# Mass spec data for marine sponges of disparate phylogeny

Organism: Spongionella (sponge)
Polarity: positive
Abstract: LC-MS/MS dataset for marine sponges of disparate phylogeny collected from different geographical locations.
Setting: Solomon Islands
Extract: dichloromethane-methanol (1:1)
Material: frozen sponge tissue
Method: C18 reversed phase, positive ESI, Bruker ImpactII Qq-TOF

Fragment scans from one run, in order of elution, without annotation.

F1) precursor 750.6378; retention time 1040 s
184.073 999
381.352 225
325.237 192
748.622 145
125.132 115
750.637 108
307.227 107
255.211 95
382.355 68
185.076 62
69.070 43
326.241 42
705.583 39
83.086 33
124.999 32
289.216 28
149.133 28

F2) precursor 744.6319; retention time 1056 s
184.073 999
104.107 202
744.635 159
185.076 56
168.078 50
86.096 49
132.102 47
381.352 42
325.236 40
125.132 37

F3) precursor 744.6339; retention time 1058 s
184.073 999
744.634 194
104.107 185
185.076 62
381.350 44
168.079 43
132.102 41

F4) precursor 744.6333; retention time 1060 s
184.073 999
104.107 125
744.634 123
381.351 59
168.079 53
185.076 50
125.131 47
325.237 44

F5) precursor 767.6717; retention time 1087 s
184.073 999
397.382 150
764.559 112
369.350 94
185.076 92
353.269 78
325.238 74
367.335 74
161.131 69
765.559 63
335.258 62
147.117 61
307.226 55
398.386 43
255.211 43
124.998 42
111.117 41
368.339 41
135.117 41
121.101 38
86.097 38
317.247 37
175.147 36
721.614 34
149.132 34

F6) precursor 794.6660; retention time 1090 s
184.073 999
791.578 129
395.367 126
185.076 123
794.663 112
355.248 107
83.085 102
337.237 90
396.371 69
255.210 66
792.581 63
125.000 51
333.241 46
97.101 44
161.132 43
397.381 42
139.147 42
351.254 41
147.117 40

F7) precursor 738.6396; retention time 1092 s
184.073 999
369.351 267
325.237 141
307.228 97
185.076 73
370.354 72
147.117 66
738.641 65
135.116 54

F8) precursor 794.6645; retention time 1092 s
184.073 999
791.577 132
185.076 107
395.368 97
83.085 92
355.247 67
125.000 63
794.666 58
337.238 53
792.580 50
351.252 46
397.382 44
396.369 35

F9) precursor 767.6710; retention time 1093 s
184.073 999
369.351 131
397.383 123
764.559 87
161.131 81
325.237 76
335.257 73
185.076 72
353.269 72
147.116 71
765.562 69
307.227 58
367.335 58
111.116 57
398.386 46
370.354 44
109.100 39
135.117 38
317.246 38
355.245 37
255.210 35
149.131 35

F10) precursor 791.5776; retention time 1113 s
184.073 999
791.577 102
83.086 96
395.365 84
185.075 64
255.210 40
351.251 33
333.241 30

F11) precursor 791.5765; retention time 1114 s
184.072 999
395.367 113
83.085 90
791.576 84
255.211 54
185.076 51
351.252 46
333.243 39
139.148 38
337.236 36
396.372 30

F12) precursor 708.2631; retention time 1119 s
667.237 999
708.263 876
669.234 481
668.240 388
651.206 362
653.204 144
670.234 124
652.209 123
299.025 94
415.108 88
315.056 76
433.119 75
383.083 72
333.066 71
671.216 61
611.175 52

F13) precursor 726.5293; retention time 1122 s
119.085 999
726.529 230
120.089 77
681.472 75
129.054 63
135.080 60
111.044 53
347.218 40
682.475 36
91.054 28
133.065 25

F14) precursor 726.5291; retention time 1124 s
119.085 999
726.529 212
120.088 95
681.472 71
111.044 59
129.054 59
135.080 48
347.220 40
682.475 34
91.054 28
133.065 25

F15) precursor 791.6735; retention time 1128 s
184.073 999
395.367 123
83.085 119
351.253 84
185.076 65
255.211 61
74.097 49
333.243 47
396.371 45
355.247 40

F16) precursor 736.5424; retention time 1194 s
74.096 999
736.542 217
184.073 75
72.081 65
75.099 42

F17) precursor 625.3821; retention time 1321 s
622.029 999
623.033 239
625.383 165
622.443 98
138.055 78
204.087 67
540.006 65
106.049 59
623.447 54
168.065 48
126.055 46

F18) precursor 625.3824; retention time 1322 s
622.029 999
623.033 231
625.383 131
622.444 93
138.055 79
540.007 78
204.087 51
126.055 50
230.190 44

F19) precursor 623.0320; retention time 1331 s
623.032 999
540.006 853
477.990 399
393.971 325
475.993 293
558.016 287
455.987 268
415.973 173
413.978 161
331.954 150
351.960 125

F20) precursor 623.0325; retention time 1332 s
623.031 999
540.006 759
477.989 310
393.970 303
558.017 296
475.992 225
413.977 199
455.987 193
331.954 169
415.973 165
289.943 122
541.010 109
351.960 108

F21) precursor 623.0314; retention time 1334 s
623.032 999
540.007 777
477.990 333
393.972 293
558.018 271
475.993 263
455.987 233
413.977 185
415.974 163
331.956 157
289.943 139
351.959 120
311.946 105
541.011 96

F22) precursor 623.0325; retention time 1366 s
623.032 999
540.006 729
477.988 419
558.017 292
393.971 279
455.988 242
475.994 238
413.979 218
415.973 147
331.953 134
351.960 121
289.944 105
125.992 91
457.985 86

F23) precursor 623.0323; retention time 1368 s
623.032 999
540.007 860
477.990 410
475.995 290
558.016 280
393.970 262
455.988 248
413.979 174
331.954 161
415.975 160
289.943 141
351.960 125
541.008 95
457.984 80
291.940 74
269.938 73

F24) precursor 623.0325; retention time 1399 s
623.033 999
540.007 865
477.991 419
393.971 317
558.017 277
475.996 228
455.988 225
331.955 210
413.978 186
415.973 147
289.945 136
291.939 107
351.961 107
541.010 94
269.937 79
353.956 77

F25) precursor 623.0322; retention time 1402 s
623.033 999
540.007 828
477.990 425
558.016 304
393.972 272
475.994 265
455.988 232
413.977 210
331.954 192
415.973 177
351.960 141
541.009 118
373.964 95
289.944 92
125.992 86
457.982 85
291.941 83
269.938 79
333.950 77

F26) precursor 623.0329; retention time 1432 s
623.032 999
540.007 696
477.990 342
393.970 317
475.994 270
455.989 233
558.017 221
413.977 160
331.955 121
351.959 113
415.973 108
289.944 93
125.992 80
541.009 74
290.928 67
269.937 66

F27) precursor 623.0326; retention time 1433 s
623.033 999
540.006 842
477.990 373
393.971 314
558.017 299
455.987 289
475.994 244
331.954 191
413.977 189
415.974 167
351.960 136
289.943 124
269.937 117
541.008 117
329.956 83
290.928 82
125.991 76
291.937 71

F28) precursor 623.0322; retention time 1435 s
623.032 999
540.006 789
477.990 354
393.971 324
558.017 263
475.996 226
455.987 208
413.978 191
331.953 167
415.973 164
289.944 129
351.960 117
541.009 92
269.937 92
125.992 86
291.939 73
373.963 64

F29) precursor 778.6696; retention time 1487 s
184.073 999
381.352 112
335.258 106
125.132 80
353.268 77
185.076 67
255.212 57
778.671 53
351.254 51
733.613 44
317.248 43
776.617 42
775.643 40
125.000 38
715.603 37
333.242 33
383.367 33
382.354 33
336.263 30
69.070 30
168.079 29
83.085 26
